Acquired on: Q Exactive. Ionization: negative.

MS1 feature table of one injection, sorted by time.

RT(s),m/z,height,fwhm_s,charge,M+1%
1117,440.836,8.6e4,26,-,-
1117,228.944,4.2e5,15,-,-
1117,588.837,3.2e5,23,-,-
1117,227.948,3.1e5,17,-,-
1117,754.424,2.4e5,22,-,-
1117,244.964,2.0e5,3,-,-
1117,228.917,1.8e5,9,-,-
1117,489.854,1.5e5,16,-,-
1117,355.902,1.4e5,11,-,-
1117,182.924,1.3e5,10,-,-
1117,311.939,1.3e5,6,-,-
1117,600.818,1.1e5,20,-,-
1117,294.877,7.7e4,10,-,-
1117,412.887,7.6e4,16,-,-
1117,645.294,7.5e4,6,-,-
1117,378.913,6.7e4,10,-,-
1117,614.305,5.9e4,6,-,-
1117,312.940,5.1e4,6,-,-
1117,256.237,5.0e4,4,-,-
1118,655.293,9.6e4,17,-,-
1119,185.977,3.3e5,32,-,-
1119,295.038,1.5e5,5,-,-
1119,401.078,1.4e5,9,-,-
1119,732.430,1.3e5,15,-,-
1119,420.865,1.0e5,9,-,-
1119,364.881,7.9e4,6,-,-
1119,268.910,7.0e4,23,-,-
1119,409.386,6.1e4,9,-,-
1119,220.179,6.1e4,7,-,-
1119,354.893,4.9e4,7,-,-
1120,122.972,2.2e5,7,-,-
1120,898.212,1.8e5,7,-,-
1120,182.989,1.3e5,12,-,-
1120,401.085,1.3e5,3,-,-
1120,601.806,1.1e5,17,-,-
1120,506.872,8.9e4,19,-,-
1120,336.891,7.8e4,7,-,-
1120,81.991,7.6e4,6,-,-
1120,400.826,6.9e4,4,-,-
1120,228.970,5.8e4,10,-,-
1120,485.855,5.3e4,4,-,-
1120,440.821,4.8e4,7,-,-
1121,561.321,4.3e4,6,-,-
1121,163.994,1.2e5,19,-,-
1121,779.764,1.1e5,6,-,-
1121,100.959,8.7e4,13,-,-
1121,356.886,6.4e4,4,-,-
1121,394.853,5.8e4,4,-,-
1121,481.888,5.0e4,4,-,-
1123,697.110,7.0e4,4,-,-
1123,694.805,5.6e4,8,-,-
1123,188.931,2.3e5,6,-,-
1123,229.028,9.1e4,9,-,-
1123,139.000,8.8e4,10,-,-
1123,295.042,5.8e4,12,-,-
1123,440.617,5.3e4,9,-,-
1123,694.764,4.2e4,6,-,-
1123,262.908,4.0e4,4,-,-
1123,347.716,3.9e4,6,-,-
1124,228.923,2.6e5,7,-,-
1124,122.932,1.5e5,12,-,-
1124,229.021,1.1e5,10,-,-
1124,334.924,6.8e4,7,-,-
1124,400.912,5.3e4,6,-,-
1124,305.921,4.5e4,9,-,-
1126,979.350,1.2e5,10,-,-
1126,966.018,9.3e4,12,-,-
1126,295.035,8.7e4,9,-,-
1126,860.388,7.9e4,7,-,-
1126,386.881,6.8e4,13,-,-
1126,335.056,6.2e4,5,-,-
1126,84.991,5.2e4,9,-,-
1126,232.925,4.8e4,10,-,-
1127,154.948,9.2e4,10,-,-
1127,123.902,7.0e4,16,-,-
1127,185.112,6.2e4,10,-,-
1129,162.968,2.8e5,10,-,-
1129,825.064,7.1e4,9,-,-
1129,105.936,7.0e4,22,-,-
1129,114.936,5.5e4,50,-,-
1129,246.930,5.5e4,16,-,-
1129,817.402,4.8e4,6,-,-
1129,81.015,4.3e4,9,-,-
1129,356.886,4.2e4,6,-,-
1130,266.929,1.0e5,20,-,-
1130,189.010,6.5e4,6,-,-
1132,163.017,1.1e5,15,-,-
1132,123.004,7.5e4,15,-,-
1132,228.844,6.5e4,9,-,-
1132,101.013,5.1e4,17,-,-
1133,100.982,6.1e4,14,-,-
1135,188.949,8.3e4,8,-,-
1135,794.733,5.5e4,9,-,-
1135,138.911,5.5e4,18,-,-
1135,134.986,4.8e4,21,-,-
1135,958.682,4.0e4,7,-,-
1136,408.856,3.2e5,11,1,14
1136,746.748,1.4e5,9,-,-
1136,620.787,1.4e5,8,-,-
1136,779.736,1.3e5,9,-,-
1136,832.716,1.0e5,8,-,-
1136,567.804,9.8e4,9,-,-
1136,799.732,9.5e4,8,-,-
1136,200.958,9.0e4,22,-,-
1136,852.718,8.7e4,9,-,-
1136,885.701,7.9e4,6,-,-
1136,830.055,6.9e4,6,-,-
1136,808.064,4.8e4,7,-,-
1137,355.874,2.8e5,12,-,-
1137,640.783,1.3e5,8,1,25
1137,587.799,8.1e4,6,-,-
1137,688.769,4.9e4,6,-,-
1138,673.772,1.6e5,8,1,16
1138,726.752,1.4e5,9,-,-
1138,693.767,1.4e5,9,1,28
1138,946.672,1.2e5,8,-,-
1138,905.698,6.9e4,6,-,-
1138,418.841,6.1e4,12,-,-
1138,461.838,4.8e4,9,-,-
1138,162.906,4.2e4,9,-,-
1138,674.273,4.1e4,10,2,65
1139,194.906,4.1e5,17,-,-
1139,628.774,3.0e5,9,1,12
1139,375.870,2.3e5,12,1,11
1139,117.929,2.2e5,20,-,-
1139,840.707,2.1e5,8,-,-
1139,562.801,1.9e5,12,1,5
1139,734.739,1.7e5,9,-,-
1139,787.723,9.6e4,6,-,-
1139,701.754,9.2e4,6,-,-
1139,807.720,7.5e4,6,-,-
1139,754.737,7.4e4,8,-,-
1139,195.906,7.4e4,15,-,-
1139,118.927,6.7e4,17,-,-
1139,668.766,5.9e4,11,-,-
1139,272.884,5.3e4,11,-,-
1139,331.001,4.4e4,5,-,-
1139,156.944,4.2e4,6,-,-
1140,456.835,4.8e5,12,-,-
1140,522.807,3.0e5,11,1,6
1140,648.770,9.8e4,6,1,19
1140,681.758,8.1e4,6,1,39
1140,595.786,6.0e4,6,1,28
1140,469.825,5.2e4,6,-,-
1141,856.681,1.3e5,8,-,-
1141,689.745,9.7e4,5,1,27
1141,636.761,9.3e4,5,-,-
1141,114.934,8.1e4,29,-,-
1141,709.741,7.5e4,6,-,-
1141,656.757,7.5e4,5,-,-
1141,962.646,7.5e4,6,-,-
1141,286.917,6.7e4,14,-,-
1141,575.790,6.2e4,6,-,-
1141,762.725,6.0e4,6,-,-
1141,815.705,5.7e4,6,-,-
1141,717.727,4.7e4,6,-,-
1142,363.861,1.1e5,8,1,21
1142,603.773,5.4e4,6,1,34
1142,664.744,4.7e4,8,-,-
1142,472.809,2.9e5,9,1,5
1142,644.748,1.7e5,6,1,20
1142,424.830,1.4e5,6,1,21
1142,578.775,1.3e5,8,-,-
1142,750.715,1.1e5,8,-,-
1142,383.857,8.9e4,7,-,-
1142,288.896,8.2e4,9,-,-
1142,284.899,7.8e4,12,-,-
1142,872.654,7.7e4,8,-,-
1142,697.732,6.3e4,6,1,31
1142,978.619,5.3e4,6,-,-
1142,326.910,4.9e4,11,-,-
1142,583.777,4.8e4,6,-,-
1142,477.812,4.4e4,5,-,-
1142,516.799,4.2e4,8,-,-
1142,391.844,3.9e4,8,-,-
1143,672.730,4.6e4,5,1,43
1144,432.817,5.4e5,9,1,8
1144,538.780,1.8e5,8,-,-
1144,660.721,1.2e5,7,1,22
1144,766.689,1.1e5,6,-,-
1144,180.933,9.8e4,15,-,-
1144,652.735,5.2e4,5,1,42
1144,994.593,4.8e4,6,-,-
1144,611.762,4.7e4,6,1,40
1144,599.751,4.3e4,5,1,37
1144,485.799,4.2e4,5,1,46
1144,493.786,4.1e4,8,-,-
1145,594.748,7.9e4,8,-,-
1145,371.848,6.4e4,6,1,30
1145,440.804,5.3e4,8,1,44
1145,607.738,4.4e4,5,-,-
1145,554.757,1.3e5,8,-,-
1145,220.945,6.7e4,12,-,-
1145,782.663,6.3e4,8,-,-
1145,668.709,5.6e4,5,1,50
1145,183.935,4.4e4,22,-,-
1145,261.884,4.4e4,11,-,-
1145,904.602,4.1e4,6,-,-
1145,532.773,4.0e4,10,-,-
1147,488.783,1.6e5,10,1,7
